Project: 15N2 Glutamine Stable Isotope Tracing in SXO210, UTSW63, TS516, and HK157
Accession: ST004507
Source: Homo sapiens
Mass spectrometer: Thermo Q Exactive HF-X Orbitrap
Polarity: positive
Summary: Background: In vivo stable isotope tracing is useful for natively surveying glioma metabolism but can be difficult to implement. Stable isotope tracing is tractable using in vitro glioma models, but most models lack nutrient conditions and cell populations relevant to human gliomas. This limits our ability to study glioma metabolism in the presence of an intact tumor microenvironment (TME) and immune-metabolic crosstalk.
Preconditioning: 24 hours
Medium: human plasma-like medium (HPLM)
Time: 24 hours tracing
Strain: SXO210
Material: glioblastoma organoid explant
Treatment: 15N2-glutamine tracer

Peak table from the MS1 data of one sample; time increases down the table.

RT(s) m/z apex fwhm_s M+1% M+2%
525 328.080 8.4e4 13 - -
525 346.018 7.8e4 9 - -
525 265.111 7.0e4 33 - -
525 465.141 6.9e4 8 - -
525 74.061 6.5e4 46 - -
525 557.006 5.8e4 8 - -
525 661.080 5.2e4 8 - -
525 102.034 4.7e4 7 - -
525 563.015 3.7e4 6 - -
526 232.979 1.4e5 29 - -
526 519.051 1.0e5 13 - -
526 349.054 5.0e4 7 - -
526 287.033 4.4e4 34 - -
526 406.201 4.2e4 18 - -
526 97.065 3.2e4 10 - -
527 293.096 6.3e5 13 - -
527 315.066 2.1e5 11 - -
527 190.070 2.0e5 8 - -
527 375.007 1.3e5 11 - -
527 242.945 1.3e5 23 - -
527 177.086 1.2e5 16 - -
527 132.065 8.4e4 15 - -
527 205.081 7.2e4 8 - -
527 118.065 6.3e4 11 - -
527 231.097 5.5e4 9 - -
527 482.404 3.3e4 5 - -
527 296.104 3.1e4 10 - -
528 181.028 8.7e5 39 - -
528 167.033 3.0e5 17 - -
528 212.052 2.0e5 8 - -
528 187.107 1.8e5 29 - -
528 189.015 1.2e5 22 - -
528 212.152 1.1e5 61 - -
528 160.060 8.7e4 11 - -
528 252.023 7.7e4 11 - -
528 241.030 7.3e4 9 - -
528 373.073 7.1e4 14 - -
528 436.960 6.5e4 14 - -
528 228.026 5.6e4 10 - -
528 85.076 5.5e4 25 - -
528 433.329 4.7e4 29 - -
528 213.093 4.5e4 10 - -
528 123.078 4.1e4 11 - -
528 420.317 3.9e4 13 - -
528 391.064 3.6e4 10 - -
528 82.065 3.3e4 17 - -
529 212.099 2.9e5 18 - -
529 190.049 1.3e5 21 - -
529 117.102 9.9e4 26 - -
529 204.989 7.9e4 15 - -
529 377.227 5.1e4 17 - -
529 215.102 5.1e4 9 - -
529 388.126 4.5e4 9 - -
529 333.048 3.7e4 8 - -
529 71.060 3.2e4 23 - -
529 190.107 3.2e4 21 - -
531 414.978 1.1e5 17 - -
531 212.111 6.7e4 8 - -
531 297.158 6.2e4 45 - -
531 118.065 5.5e4 15 - -
531 208.117 4.6e4 64 - -
531 222.083 4.1e4 10 - -
531 458.942 3.4e4 8 - -
532 399.004 1.2e5 16 - -
532 430.091 6.5e4 11 - -
532 107.085 3.3e4 8 - -
532 356.068 3.0e4 7 - -
533 226.971 4.8e5 33 - -
533 233.914 9.6e4 37 - -
533 264.926 7.9e4 31 - -
533 422.083 5.3e4 10 - -
533 115.086 5.2e4 9 - -
533 452.933 4.6e4 6 - -
533 144.101 4.3e4 10 - -
533 168.037 3.1e4 15 - -
534 248.953 1.5e5 32 - -
534 116.107 5.2e4 47 - -
534 337.048 4.3e4 10 - -
535 277.138 8.3e5 8 7 -
535 142.026 2.4e5 10 - -
535 299.120 4.6e4 7 - -
535 212.076 4.4e4 43 - -
535 420.987 3.2e4 16 - -
536 203.052 1.9e5 8 - -
536 212.087 1.0e5 8 - -
536 120.102 6.9e4 25 - -
536 227.974 5.1e4 9 - -
536 244.078 4.5e4 8 - -
536 94.065 3.8e4 32 - -
539 194.084 7.8e4 13 - -
539 252.023 7.5e4 13 - -
539 248.169 3.4e4 15 - -
539 185.990 3.2e4 6 - -
540 110.071 4.4e5 98 - -
540 225.246 1.1e5 24 - -
540 367.989 9.1e4 10 - -
540 288.945 4.4e4 32 - -
540 405.946 4.2e4 8 - -
540 231.143 4.1e4 9 - -
540 212.119 4.1e4 32 - -
